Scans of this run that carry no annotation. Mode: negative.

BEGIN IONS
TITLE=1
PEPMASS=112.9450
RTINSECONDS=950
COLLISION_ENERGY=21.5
68.9942 100
END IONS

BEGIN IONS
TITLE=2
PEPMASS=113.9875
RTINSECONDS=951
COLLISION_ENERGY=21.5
68.9942 100
69.9975 75
97.9297 8
113.9876 19
END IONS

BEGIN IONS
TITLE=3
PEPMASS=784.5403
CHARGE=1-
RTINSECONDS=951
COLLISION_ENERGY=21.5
100.9322 13
115.9192 37
158.9743 100
279.2323 13
281.2475 7
293.2498 5
END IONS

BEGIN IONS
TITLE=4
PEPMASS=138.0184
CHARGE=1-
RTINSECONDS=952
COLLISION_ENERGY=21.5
99.8893 5
108.0201 12
138.0183 100
END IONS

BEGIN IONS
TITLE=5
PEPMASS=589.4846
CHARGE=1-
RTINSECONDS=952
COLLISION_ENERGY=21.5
66.9753 1
198.0628 2
315.2907 2
543.4218 2
589.4820 100
END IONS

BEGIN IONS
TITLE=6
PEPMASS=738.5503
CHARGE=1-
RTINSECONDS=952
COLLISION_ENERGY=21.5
68.9942 10
112.9841 100
277.2173 5
279.2332 6
END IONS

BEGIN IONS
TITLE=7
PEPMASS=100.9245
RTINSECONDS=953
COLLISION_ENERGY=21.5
57.9541 2
90.0414 2
100.9245 100
END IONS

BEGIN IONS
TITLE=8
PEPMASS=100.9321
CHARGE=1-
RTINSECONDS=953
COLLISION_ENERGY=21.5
62.9745 1
63.0589 1
71.0500 2
71.0542 3
77.0479 1
78.0839 1
100.9321 100
END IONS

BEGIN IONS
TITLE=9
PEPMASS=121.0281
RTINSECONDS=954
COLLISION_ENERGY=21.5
69.0015 64
94.0284 3
121.0281 100
END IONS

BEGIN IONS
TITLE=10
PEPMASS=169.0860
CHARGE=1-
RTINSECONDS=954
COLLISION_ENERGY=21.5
62.9536 6
71.0485 8
125.0595 7
125.0958 100
169.0861 36
END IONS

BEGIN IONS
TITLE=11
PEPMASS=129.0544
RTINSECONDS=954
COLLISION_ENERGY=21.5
58.9852 62
75.9477 71
75.9523 73
85.0279 100
END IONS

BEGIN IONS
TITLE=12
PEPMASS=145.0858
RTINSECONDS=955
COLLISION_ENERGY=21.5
69.8872 8
100.9321 40
101.9325 5
115.9193 100
116.9194 10
116.9272 4
END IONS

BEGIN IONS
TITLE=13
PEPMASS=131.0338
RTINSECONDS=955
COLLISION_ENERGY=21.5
50.9325 13
53.9171 15
85.0644 22
87.0437 61
99.9244 60
113.9249 100
131.0334 37
END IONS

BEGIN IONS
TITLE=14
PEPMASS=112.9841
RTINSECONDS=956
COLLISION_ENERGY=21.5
68.9942 100
112.9841 10
END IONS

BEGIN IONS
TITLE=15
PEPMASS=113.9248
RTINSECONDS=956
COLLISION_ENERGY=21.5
68.9942 100
69.9975 98
97.9298 11
113.9248 87
END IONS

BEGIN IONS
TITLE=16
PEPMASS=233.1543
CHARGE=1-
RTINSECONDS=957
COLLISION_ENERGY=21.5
79.9616 1
83.0487 2
188.9407 2
201.9399 2
233.1542 100
END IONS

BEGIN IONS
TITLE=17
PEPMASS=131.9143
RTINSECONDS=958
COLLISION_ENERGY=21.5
70.8927 12
99.9244 11
100.9321 5
115.9193 100
END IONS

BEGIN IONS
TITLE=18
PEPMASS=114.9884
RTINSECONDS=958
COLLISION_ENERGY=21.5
68.9942 50
97.9298 12
99.9243 100
114.9883 4
END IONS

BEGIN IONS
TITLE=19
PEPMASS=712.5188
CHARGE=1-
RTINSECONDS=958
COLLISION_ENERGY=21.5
100.9322 16
115.9191 33
158.9743 100
409.1419 7
END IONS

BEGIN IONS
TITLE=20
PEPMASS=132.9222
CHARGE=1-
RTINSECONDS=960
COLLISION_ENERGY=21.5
100.9321 4
115.9193 100
132.9221 20
END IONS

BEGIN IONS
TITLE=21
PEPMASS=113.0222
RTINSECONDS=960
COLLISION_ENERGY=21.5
68.9942 100
END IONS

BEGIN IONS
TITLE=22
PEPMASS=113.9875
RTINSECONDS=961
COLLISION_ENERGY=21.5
68.9942 100
69.0632 60
69.9976 95
97.9299 8
113.9875 21
END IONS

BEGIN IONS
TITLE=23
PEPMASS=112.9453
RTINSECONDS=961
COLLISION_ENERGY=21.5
68.9942 100
END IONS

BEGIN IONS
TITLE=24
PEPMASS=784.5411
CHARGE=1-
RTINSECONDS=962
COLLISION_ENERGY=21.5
100.9318 13
115.9195 37
158.9744 100
279.2331 11
281.2468 5
295.2647 5
297.2781 4
427.3565 4
496.3192 5
715.4199 5
779.4478 4
END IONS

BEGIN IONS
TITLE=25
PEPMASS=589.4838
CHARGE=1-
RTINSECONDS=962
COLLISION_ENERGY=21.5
70.8952 5
70.8993 3
95.9624 1
112.9839 2
119.9313 1
158.8957 1
170.9524 1
341.2766 1
371.1777 2
476.5726 1
589.4834 100
END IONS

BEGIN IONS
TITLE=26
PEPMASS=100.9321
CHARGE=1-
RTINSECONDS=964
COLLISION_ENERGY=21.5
71.1872 3
71.1916 2
100.9321 100
END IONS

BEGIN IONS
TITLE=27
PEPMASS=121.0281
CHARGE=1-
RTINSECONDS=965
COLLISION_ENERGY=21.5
68.8874 2
68.9994 23
69.0037 33
95.0922 2
121.0281 100
END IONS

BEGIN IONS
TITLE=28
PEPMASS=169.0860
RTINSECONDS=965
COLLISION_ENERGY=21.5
97.0642 5
125.0957 100
149.9293 5
169.0860 28
END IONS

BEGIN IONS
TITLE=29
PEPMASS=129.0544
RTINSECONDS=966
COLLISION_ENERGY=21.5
85.0281 100
99.9242 88
129.0543 57
END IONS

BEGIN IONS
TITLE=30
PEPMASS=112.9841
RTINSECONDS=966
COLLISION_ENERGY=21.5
68.9942 100
112.9842 11
END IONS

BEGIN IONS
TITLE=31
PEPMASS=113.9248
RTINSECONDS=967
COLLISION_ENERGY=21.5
68.9942 100
69.9976 95
97.9298 10
113.9249 91
END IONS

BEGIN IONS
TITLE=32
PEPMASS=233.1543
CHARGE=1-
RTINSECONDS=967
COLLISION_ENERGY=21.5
83.0487 2
195.2403 2
200.9397 1
201.9400 2
233.1544 100
END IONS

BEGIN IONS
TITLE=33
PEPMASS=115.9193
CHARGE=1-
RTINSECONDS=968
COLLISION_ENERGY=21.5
99.9243 11
115.9193 100
END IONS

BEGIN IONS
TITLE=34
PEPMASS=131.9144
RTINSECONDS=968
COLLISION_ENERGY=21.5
70.8912 4
70.8954 5
99.9243 10
115.9193 100
END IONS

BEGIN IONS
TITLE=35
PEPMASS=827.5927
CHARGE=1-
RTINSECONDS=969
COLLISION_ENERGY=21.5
224.9980 4
281.2484 100
364.7631 5
461.3044 6
462.3049 7
480.2529 4
517.0920 4
740.5371 29
824.0031 5
END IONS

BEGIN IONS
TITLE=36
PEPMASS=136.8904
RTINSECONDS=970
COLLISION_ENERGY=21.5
88.9392 4
93.0329 15
93.0444 7
113.0414 4
136.8904 100
END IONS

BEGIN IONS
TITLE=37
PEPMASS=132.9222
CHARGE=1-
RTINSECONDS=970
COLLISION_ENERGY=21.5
100.9323 6
115.9193 100
132.9221 21
END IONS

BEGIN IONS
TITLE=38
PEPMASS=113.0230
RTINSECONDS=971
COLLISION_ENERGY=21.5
68.9942 100
END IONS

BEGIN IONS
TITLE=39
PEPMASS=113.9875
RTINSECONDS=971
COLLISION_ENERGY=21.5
68.9942 100
69.9976 89
97.9299 9
113.9874 17
END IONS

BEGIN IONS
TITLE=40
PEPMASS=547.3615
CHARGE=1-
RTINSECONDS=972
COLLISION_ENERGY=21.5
68.9941 9
70.9328 10
70.9369 5
112.9842 100
END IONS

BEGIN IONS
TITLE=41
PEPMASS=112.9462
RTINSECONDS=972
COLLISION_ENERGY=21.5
68.9942 100
END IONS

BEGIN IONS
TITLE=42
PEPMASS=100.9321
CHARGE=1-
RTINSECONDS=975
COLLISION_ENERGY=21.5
57.0330 1
100.9321 100
END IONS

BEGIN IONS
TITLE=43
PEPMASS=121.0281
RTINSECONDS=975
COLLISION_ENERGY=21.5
59.6613 2
62.1225 2
69.6074 27
89.6058 2
91.7460 2
121.0281 100
END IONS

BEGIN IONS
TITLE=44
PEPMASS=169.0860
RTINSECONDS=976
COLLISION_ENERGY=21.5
71.0488 5
71.0526 26
125.0598 5
125.0958 100
169.0860 35
END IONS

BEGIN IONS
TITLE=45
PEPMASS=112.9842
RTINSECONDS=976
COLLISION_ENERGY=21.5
68.9942 100
112.9842 10
END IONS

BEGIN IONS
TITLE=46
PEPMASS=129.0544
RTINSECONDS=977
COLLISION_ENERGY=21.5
85.0280 100
101.0228 67
129.0540 98
END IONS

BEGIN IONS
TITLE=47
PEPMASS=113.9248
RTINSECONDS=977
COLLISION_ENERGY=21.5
68.9942 93
69.9975 85
97.9297 10
113.9248 100
END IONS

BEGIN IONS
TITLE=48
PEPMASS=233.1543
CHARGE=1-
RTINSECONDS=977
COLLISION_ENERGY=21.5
83.0059 1
83.0488 3
158.8922 2
188.9416 1
201.9414 2
233.1543 100
END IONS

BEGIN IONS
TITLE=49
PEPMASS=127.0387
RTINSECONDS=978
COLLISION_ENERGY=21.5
65.2658 30
71.1968 100
71.2010 90
71.6869 26
80.6236 27
83.0486 35
END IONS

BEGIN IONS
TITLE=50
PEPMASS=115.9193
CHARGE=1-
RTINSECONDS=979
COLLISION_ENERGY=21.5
71.0175 1
71.0217 2
99.9242 11
115.9193 100
END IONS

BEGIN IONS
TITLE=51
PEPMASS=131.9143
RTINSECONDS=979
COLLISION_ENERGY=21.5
70.8921 10
99.9243 13
100.9321 7
115.9193 100
END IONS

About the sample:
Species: Solanum lycopersicum
Acquired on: Thermo Q Exactive Plus Orbitrap
Study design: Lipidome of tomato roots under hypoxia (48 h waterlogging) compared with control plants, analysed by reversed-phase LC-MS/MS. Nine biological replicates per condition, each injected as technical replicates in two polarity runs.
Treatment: hypoxia (48 h waterlogging)
Strain: Moneymaker
Material: roots
Extract: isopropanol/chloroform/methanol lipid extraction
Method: C30 reversed phase, negative mode
Title: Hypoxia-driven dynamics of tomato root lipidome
